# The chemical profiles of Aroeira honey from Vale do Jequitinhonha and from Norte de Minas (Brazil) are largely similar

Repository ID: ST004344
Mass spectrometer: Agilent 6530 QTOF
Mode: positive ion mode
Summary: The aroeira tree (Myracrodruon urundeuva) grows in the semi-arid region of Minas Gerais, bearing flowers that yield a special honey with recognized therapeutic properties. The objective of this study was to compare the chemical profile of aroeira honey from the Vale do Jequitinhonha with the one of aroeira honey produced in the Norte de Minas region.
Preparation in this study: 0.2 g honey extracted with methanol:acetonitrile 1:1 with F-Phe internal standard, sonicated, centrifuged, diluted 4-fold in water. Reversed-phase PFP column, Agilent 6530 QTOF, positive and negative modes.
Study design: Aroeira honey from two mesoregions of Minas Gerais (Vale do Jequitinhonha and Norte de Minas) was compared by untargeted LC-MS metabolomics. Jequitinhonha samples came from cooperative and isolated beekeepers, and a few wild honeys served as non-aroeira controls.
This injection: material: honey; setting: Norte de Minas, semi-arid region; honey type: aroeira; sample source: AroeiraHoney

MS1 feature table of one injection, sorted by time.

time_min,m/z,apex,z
3.36,179.070,1.2e3,-
3.37,490.154,4.6e3,-
3.37,270.133,3.7e3,-
3.37,414.142,3.7e3,-
3.37,271.083,2.9e3,-
3.37,289.091,2.8e3,-
3.37,396.138,2.5e3,-
3.37,523.219,2.5e3,-
3.37,261.094,2.3e3,-
3.37,333.114,2.2e3,-
3.37,300.145,2.1e3,-
3.37,319.154,2.1e3,-
3.37,506.191,2.0e3,-
3.37,301.092,2.0e3,-
3.37,377.088,1.7e3,-
3.37,310.144,1.7e3,-
3.37,433.145,1.7e3,-
3.37,254.103,1.6e3,-
3.37,141.055,1.6e3,-
3.37,299.075,1.5e3,-
3.37,183.067,1.5e3,-
3.37,107.050,1.4e3,-
3.37,223.062,1.3e3,-
3.37,163.074,1.3e3,-
3.37,319.098,1.2e3,-
3.37,364.153,1.1e3,-
3.37,322.140,1.1e3,-
3.37,434.167,5.3e3,1
3.37,504.207,5.2e3,1
3.37,474.161,4.9e3,-
3.37,252.088,4.9e3,-
3.37,436.192,4.3e3,-
3.37,554.244,4.0e3,1
3.37,432.152,3.9e3,-
3.37,523.164,3.9e3,1
3.37,436.146,3.9e3,-
3.37,318.154,3.9e3,-
3.37,450.161,3.8e3,-
3.37,472.144,3.6e3,-
3.37,182.082,3.6e3,-
3.37,311.075,3.4e3,-
3.37,242.101,3.2e3,-
3.37,123.045,3.2e3,-
3.37,154.051,2.9e3,-
3.37,541.174,2.8e3,-
3.37,486.190,2.8e3,-
3.37,614.229,2.6e3,-
3.37,362.178,2.4e3,-
3.37,240.019,2.3e3,-
3.37,393.099,2.3e3,-
3.37,214.107,2.2e3,-
3.37,671.202,2.0e3,-
3.37,346.150,1.9e3,-
3.37,290.132,1.8e3,-
3.37,134.060,1.8e3,-
3.37,253.076,1.8e3,-
3.37,167.996,1.8e3,-
3.37,414.181,1.8e3,-
3.37,150.060,1.8e3,-
3.37,560.201,1.7e3,-
3.37,536.235,1.7e3,-
3.37,196.098,1.6e3,-
3.37,122.061,1.6e3,-
3.37,463.140,1.6e3,-
3.37,630.228,1.6e3,-
3.37,393.138,1.6e3,-
3.37,451.157,1.5e3,-
3.37,440.169,1.5e3,-
3.37,462.198,1.5e3,-
3.37,576.194,1.5e3,-
3.37,246.132,1.5e3,-
3.37,332.132,1.4e3,-
3.37,542.186,1.4e3,-
3.37,316.014,1.4e3,-
3.37,444.153,1.4e3,-
3.37,277.091,1.4e3,-
3.37,386.145,1.4e3,-
3.37,268.082,1.4e3,-
3.37,634.196,1.3e3,-
3.37,502.195,1.3e3,-
3.37,415.169,1.3e3,-
3.37,652.206,1.3e3,-
3.37,488.190,1.2e3,-
3.37,406.170,1.2e3,-
3.37,458.167,1.2e3,-
3.37,612.215,1.2e3,-
3.37,326.158,1.2e3,-
3.37,418.173,1.2e3,-
3.37,558.186,1.2e3,-
3.37,135.043,1.1e3,-
3.37,151.038,1.1e3,-
3.37,332.168,1.1e3,-
3.38,210.077,3.7e3,-
3.38,507.114,3.7e3,-
3.38,621.145,3.6e3,-
3.38,653.193,2.8e3,-
3.38,336.068,2.6e3,-
3.38,358.150,2.5e3,-
3.38,164.071,2.1e3,-
3.38,400.151,2.1e3,-
